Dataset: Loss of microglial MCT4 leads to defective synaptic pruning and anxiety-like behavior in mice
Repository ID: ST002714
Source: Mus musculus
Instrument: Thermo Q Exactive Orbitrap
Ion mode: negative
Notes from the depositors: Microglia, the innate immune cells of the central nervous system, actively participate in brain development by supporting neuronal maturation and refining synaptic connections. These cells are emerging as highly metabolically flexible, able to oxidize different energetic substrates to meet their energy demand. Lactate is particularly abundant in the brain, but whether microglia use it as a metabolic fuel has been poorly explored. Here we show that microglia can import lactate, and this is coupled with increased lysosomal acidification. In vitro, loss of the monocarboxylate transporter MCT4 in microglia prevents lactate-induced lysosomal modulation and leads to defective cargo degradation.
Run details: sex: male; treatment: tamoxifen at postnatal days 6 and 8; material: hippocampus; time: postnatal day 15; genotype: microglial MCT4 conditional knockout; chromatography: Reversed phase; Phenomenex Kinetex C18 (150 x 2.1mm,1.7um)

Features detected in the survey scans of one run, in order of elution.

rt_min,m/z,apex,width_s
1.80,318.929,6.9e4,3
1.80,332.945,6.1e4,3
1.80,368.976,5.8e4,2
1.80,355.018,5.5e4,4
1.80,206.979,4.0e4,4
1.80,346.960,4.0e4,3
1.80,351.915,3.0e4,3
1.80,336.902,2.8e4,3
1.80,360.977,2.8e4,2
1.80,365.931,2.8e4,2
1.80,337.045,2.5e4,4
1.80,350.918,2.3e4,3
1.80,471.958,2.2e4,3
1.80,151.951,2.1e4,3
1.80,343.997,1.6e4,4
1.80,485.974,1.6e4,4
1.80,518.069,1.6e4,3
1.80,271.940,1.5e4,5
1.80,378.949,1.3e4,2
1.80,379.947,1.3e4,3
1.80,498.992,1.3e4,2
1.80,344.996,1.2e4,3
1.80,118.040,1.1e4,4
1.80,419.978,1.0e4,3
1.80,452.987,1.0e4,2
1.80,211.918,9.6e3,5
1.80,91.920,9.5e3,9
1.80,175.952,9.4e3,3
1.80,133.941,8.6e3,4
1.80,314.860,8.4e3,3
1.80,139.075,8.1e3,3
1.80,295.889,7.6e3,3
1.80,265.093,7.1e3,6
1.81,412.966,9.2e4,2
1.81,356.016,6.4e4,4
1.81,323.030,6.0e4,3
1.81,342.997,6.0e4,4
1.81,338.060,4.4e4,5
1.81,192.928,4.4e4,8
1.81,176.969,3.9e4,5
1.81,337.900,3.5e4,3
1.81,257.924,3.2e4,8
1.81,357.013,2.6e4,4
1.81,178.942,2.4e4,7
1.81,281.088,2.1e4,7
1.81,89.924,2.1e4,8
1.81,323.884,2.1e4,3
1.81,176.959,2.0e4,5
1.81,161.936,1.9e4,2
1.81,364.933,1.8e4,2
1.81,436.988,1.8e4,2
1.81,162.953,1.7e4,4
1.81,102.932,1.6e4,4
1.81,364.060,1.4e4,4
1.81,408.990,1.2e4,5
1.81,484.975,1.1e4,2
1.81,289.945,1.1e4,6
1.81,352.913,1.0e4,3
1.81,260.902,9.9e3,6
1.81,191.983,9.6e3,4
1.81,274.932,9.5e3,16
1.81,313.862,9.2e3,3
1.81,199.918,8.7e3,4
1.81,261.914,8.6e3,15
1.81,327.878,7.8e3,2
1.81,104.927,7.1e3,2
1.81,162.018,6.4e3,3
1.81,192.958,5.9e3,3
1.81,149.936,9.6e4,6
1.81,193.926,9.0e4,6
1.81,243.160,7.5e4,2
1.81,76.968,5.8e4,5
1.81,176.949,5.1e4,4
1.81,353.233,4.8e4,1
1.81,222.065,4.6e4,6
1.81,146.023,4.4e4,5
1.81,324.044,4.2e4,7
1.81,162.933,4.1e4,4
1.81,146.922,3.8e4,6
1.81,91.930,3.8e4,4
1.81,208.939,3.7e4,8
1.81,310.029,3.4e4,7
1.81,503.107,2.7e4,4
1.81,359.010,2.0e4,5
1.81,227.165,2.0e4,4
1.81,119.961,1.9e4,4
1.81,194.923,1.9e4,16
1.81,409.987,1.6e4,5
1.81,278.050,1.6e4,6
1.81,90.922,1.3e4,4
1.81,425.129,1.3e4,5
1.81,243.071,1.3e4,6
1.81,197.903,1.1e4,4
1.81,155.070,9.9e3,15
1.81,224.953,9.1e3,3
1.81,240.968,8.4e3,3
1.81,373.866,8.2e3,2
1.81,371.031,7.8e3,3
1.81,74.775,7.4e3,5
1.81,406.130,6.4e3,4
1.82,90.932,4.8e4,8
1.82,295.137,1.0e4,2
1.83,92.927,1.9e4,8
1.83,423.027,7.3e3,2
1.83,125.034,5.0e3,2
1.83,135.044,2.5e4,3
1.83,283.137,2.3e4,2
1.85,165.040,7.8e4,2
1.85,351.217,4.0e4,2
1.85,225.061,3.4e4,2
1.85,241.180,9.2e3,2
1.85,273.134,7.4e3,5
1.86,135.944,5.9e4,8
1.86,309.153,2.3e4,2
1.86,137.939,2.3e4,8
1.86,544.267,1.8e4,1
1.86,201.149,1.6e4,2
1.86,205.106,1.4e4,9
1.86,238.102,9.0e3,10
1.86,339.217,8.5e3,2
1.86,187.097,8.0e3,8
1.86,137.023,7.5e3,4
1.86,317.036,6.8e3,5
1.86,159.065,6.7e3,6
1.86,343.070,6.2e3,9
1.86,158.126,5.8e3,4
1.87,478.293,1.4e4,9
1.87,223.028,1.1e4,2
1.87,588.330,1.1e4,3
1.87,602.346,8.6e3,2
1.87,349.072,7.6e3,4
1.87,222.120,8.6e4,13
1.87,540.330,2.4e4,6
1.87,554.345,1.5e4,7
1.87,261.025,1.5e4,3
1.87,275.168,1.5e4,2
1.87,141.091,1.5e4,4
1.87,284.103,1.2e4,6
1.87,305.032,1.1e4,3
1.87,538.314,1.1e4,4
1.87,452.278,1.1e4,6
1.87,182.988,9.7e3,4
1.87,480.309,9.3e3,6
1.87,219.087,9.1e3,10
1.87,241.038,6.1e3,3
1.87,213.185,5.6e3,8
1.87,301.129,5.0e3,5
1.87,245.103,4.6e3,5
1.88,295.085,8.8e4,9
1.88,279.163,8.2e4,2
1.88,123.901,7.6e4,7
1.88,359.065,7.4e4,4
1.88,208.104,7.2e4,6
1.88,571.288,5.1e4,1
1.88,253.093,5.0e4,10
1.88,283.191,3.9e4,3
1.88,568.361,3.9e4,6
1.88,313.114,3.2e4,8
1.88,183.010,3.2e4,4
1.88,323.168,3.0e4,2
1.88,125.899,2.9e4,7
1.88,379.156,2.8e4,2
1.88,436.283,2.8e4,5
1.88,135.970,2.5e4,9
1.88,582.377,2.5e4,7
1.88,251.112,1.7e4,6
1.88,238.097,1.7e4,6
1.88,211.127,1.6e4,8
1.88,371.083,1.6e4,9
1.88,162.099,1.5e4,8
1.88,163.839,1.4e4,2
1.88,273.075,1.4e4,7
1.88,329.233,1.4e4,2
1.88,165.836,1.3e4,3
1.88,215.092,1.2e4,4
1.88,296.085,1.0e4,10
1.88,227.201,1.0e4,8
1.88,127.896,9.2e3,11
1.88,566.345,8.8e3,4
1.88,403.252,8.2e3,10
1.88,201.076,8.0e3,11
1.88,226.996,7.8e3,3
1.88,190.858,7.7e3,2
1.88,196.024,6.5e3,9
1.88,225.113,6.5e3,10
1.88,111.018,6.4e3,8
1.88,331.140,6.3e3,8
1.88,257.103,6.2e3,10
1.88,241.108,6.1e3,8
1.88,243.123,5.7e3,8
1.88,363.042,5.6e3,6
1.88,100.039,5.3e3,6
1.88,116.923,5.3e3,10
1.88,580.361,5.2e3,3
1.89,151.039,4.4e4,2
1.89,105.959,1.9e4,19
1.89,257.175,1.8e4,2
1.89,268.192,1.4e4,7
1.89,349.204,6.7e3,6
1.90,597.304,8.7e4,1
